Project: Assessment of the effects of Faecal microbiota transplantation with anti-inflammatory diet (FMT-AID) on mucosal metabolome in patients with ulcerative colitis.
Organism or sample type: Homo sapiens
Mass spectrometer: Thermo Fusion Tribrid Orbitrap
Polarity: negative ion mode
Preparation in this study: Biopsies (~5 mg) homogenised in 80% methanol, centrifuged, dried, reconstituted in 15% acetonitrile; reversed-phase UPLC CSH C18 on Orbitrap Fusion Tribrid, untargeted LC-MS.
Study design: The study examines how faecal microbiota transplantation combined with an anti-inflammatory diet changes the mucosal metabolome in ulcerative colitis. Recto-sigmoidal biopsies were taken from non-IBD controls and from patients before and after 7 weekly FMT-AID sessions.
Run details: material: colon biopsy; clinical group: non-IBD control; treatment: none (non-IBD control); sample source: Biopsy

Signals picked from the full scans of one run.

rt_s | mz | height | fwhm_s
482 | 91.0015 | 3.5e4 | 11
482 | 90.9935 | 3.3e4 | 11
482 | 168.0302 | 3.0e4 | 21
482 | 91.0133 | 2.4e4 | 9
482 | 209.9269 | 4.9e3 | 16
484 | 227.0926 | 4.7e4 | 12
484 | 364.1252 | 3.6e4 | 170
484 | 269.1033 | 2.4e4 | 16
484 | 177.0556 | 1.2e4 | 37
484 | 342.0598 | 6.7e3 | 20
485 | 254.9391 | 1.4e4 | 99
485 | 167.0349 | 9.0e3 | 66
485 | 200.9863 | 7.9e3 | 98
485 | 174.9604 | 7.8e3 | 32
487 | 217.1082 | 3.7e4 | 12
487 | 243.0334 | 2.5e4 | 91
487 | 385.1618 | 1.8e4 | 9
487 | 255.0877 | 1.5e4 | 9
487 | 237.0770 | 1.1e4 | 18
487 | 192.9934 | 9.9e3 | 92
487 | 253.1446 | 6.6e3 | 7
487 | 181.9766 | 6.5e3 | 25
487 | 122.9754 | 5.7e3 | 25
489 | 91.0057 | 3.6e4 | 9
489 | 200.1292 | 2.0e4 | 7
489 | 179.0713 | 1.1e4 | 60
489 | 270.9710 | 9.1e3 | 75
489 | 190.0509 | 8.7e3 | 14
489 | 203.0866 | 7.6e3 | 28
489 | 181.0506 | 7.1e3 | 9
491 | 360.1302 | 5.2e4 | 11
491 | 90.9937 | 4.6e4 | 30
491 | 200.0928 | 3.8e4 | 18
491 | 91.0133 | 3.5e4 | 16
491 | 303.1387 | 2.5e4 | 9
491 | 374.1758 | 2.0e4 | 9
491 | 387.1663 | 2.0e4 | 11
491 | 487.2413 | 1.3e4 | 7
491 | 213.0557 | 1.0e4 | 9
491 | 203.9949 | 9.9e3 | 39
491 | 156.1029 | 9.4e3 | 12
491 | 198.0408 | 8.0e3 | 35
491 | 197.0431 | 7.9e3 | 60
491 | 266.0531 | 7.4e3 | 11
491 | 116.9141 | 7.1e3 | 28
491 | 100.9220 | 6.2e3 | 28
491 | 324.8824 | 5.9e3 | 28
493 | 715.4003 | 3.2e4 | 7
493 | 194.9058 | 2.3e4 | 149
493 | 241.0693 | 1.2e4 | 7
493 | 174.9299 | 6.1e3 | 28
494 | 407.0071 | 1.1e4 | 99
494 | 265.0720 | 7.0e3 | 9
496 | 234.0773 | 2.7e4 | 18
496 | 207.0299 | 2.5e4 | 16
496 | 569.3672 | 2.4e4 | 7
496 | 258.0205 | 1.3e4 | 51
496 | 183.0047 | 1.2e4 | 14
498 | 267.0440 | 4.6e4 | 101
498 | 189.1132 | 3.0e4 | 14
498 | 91.0130 | 2.9e4 | 9
498 | 317.1145 | 2.8e4 | 18
498 | 166.9985 | 2.2e4 | 126
498 | 319.1301 | 1.6e4 | 12
498 | 199.0070 | 1.5e4 | 195
498 | 236.0256 | 9.2e3 | 52
498 | 210.0408 | 7.5e3 | 66
498 | 115.9065 | 6.0e3 | 14
498 | 73.0293 | 6.0e3 | 12
500 | 91.0049 | 7.6e4 | 12
500 | 322.1145 | 3.3e4 | 185
500 | 231.1239 | 3.3e4 | 12
500 | 91.0012 | 2.8e4 | 12
500 | 375.1775 | 1.8e4 | 7
500 | 376.1338 | 1.4e4 | 9
500 | 368.8897 | 1.2e4 | 76
500 | 313.1295 | 1.1e4 | 7
500 | 261.0385 | 1.1e4 | 11
500 | 246.0624 | 9.9e3 | 71
500 | 259.0102 | 9.6e3 | 55
500 | 254.0544 | 9.6e3 | 103
500 | 149.0607 | 6.8e3 | 21
500 | 208.0544 | 6.4e3 | 41
501 | 589.3037 | 5.2e4 | 7
501 | 591.3195 | 3.7e4 | 7
501 | 197.0819 | 3.7e4 | 14
501 | 153.0920 | 1.3e4 | 9
501 | 268.9548 | 1.1e4 | 92
501 | 229.0119 | 7.3e3 | 14
501 | 354.9573 | 5.9e3 | 18
501 | 137.0355 | 5.0e3 | 12
503 | 277.0671 | 5.7e4 | 7
503 | 271.0502 | 4.8e4 | 9
503 | 125.0970 | 3.9e4 | 7
503 | 266.0362 | 3.2e4 | 94
503 | 337.1230 | 2.2e4 | 7
503 | 339.0376 | 2.1e4 | 7
503 | 173.5382 | 2.0e4 | 12
503 | 345.0546 | 1.9e4 | 7
503 | 407.0251 | 1.6e4 | 7
